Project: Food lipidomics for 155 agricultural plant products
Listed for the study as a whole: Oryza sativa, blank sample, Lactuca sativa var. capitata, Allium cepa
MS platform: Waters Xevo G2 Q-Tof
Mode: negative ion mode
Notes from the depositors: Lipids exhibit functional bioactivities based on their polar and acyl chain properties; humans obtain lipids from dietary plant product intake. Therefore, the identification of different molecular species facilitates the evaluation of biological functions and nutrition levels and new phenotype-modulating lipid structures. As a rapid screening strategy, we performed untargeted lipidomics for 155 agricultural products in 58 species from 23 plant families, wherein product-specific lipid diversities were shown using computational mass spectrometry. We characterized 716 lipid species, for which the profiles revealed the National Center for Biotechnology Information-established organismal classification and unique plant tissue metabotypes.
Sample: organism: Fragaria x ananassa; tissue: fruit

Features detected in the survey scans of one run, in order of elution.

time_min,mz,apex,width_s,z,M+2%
6.95,195.811,3.4e2,3,-,-
6.95,146.967,1.9e2,2,-,-
6.97,200.857,3.5e2,2,-,-
6.98,1449.960,3.4e2,2,-,-
6.99,671.466,3.8e2,2,-,-
6.99,669.456,3.5e2,2,-,-
6.99,142.878,3.0e2,2,-,-
6.99,136.049,1.4e2,3,-,-
6.99,125.038,8.9e1,2,-,-
6.99,1421.947,4.0e2,2,-,-
6.99,219.848,2.8e2,2,-,-
6.99,696.477,1.6e2,4,-,-
6.99,162.893,1.4e2,3,-,-
7.00,698.471,1.6e2,2,-,-
7.00,699.504,1.6e2,4,-,-
7.00,758.465,1.4e2,4,-,-
7.00,322.716,3.4e2,2,-,-
7.00,130.041,1.9e2,2,-,-
7.00,134.037,1.6e2,2,-,-
7.01,245.944,1.4e2,2,-,-
7.01,134.891,9.6e1,2,-,-
7.01,144.922,2.8e2,2,-,-
7.01,694.459,1.2e2,1,-,-
7.02,1447.962,4.5e2,4,1,-
7.02,697.464,3.2e2,2,-,-
7.03,115.006,2.6e2,1,-,-
7.03,106.044,1.4e2,2,-,-
7.03,136.052,9.5e1,2,-,-
7.03,124.048,9.4e1,3,-,-
7.03,137.034,2.1e2,3,-,-
7.03,116.927,1.3e2,2,-,-
7.03,112.990,8.6e1,2,-,-
7.04,144.878,4.4e2,4,-,-
7.04,123.057,2.1e2,2,-,-
7.04,318.714,1.6e2,3,-,-
7.04,150.066,1.2e2,2,-,-
7.04,144.883,4.9e2,6,-,-
7.05,133.011,3.9e2,2,-,-
7.05,261.895,1.1e2,2,-,-
7.06,195.808,2.0e2,1,-,-
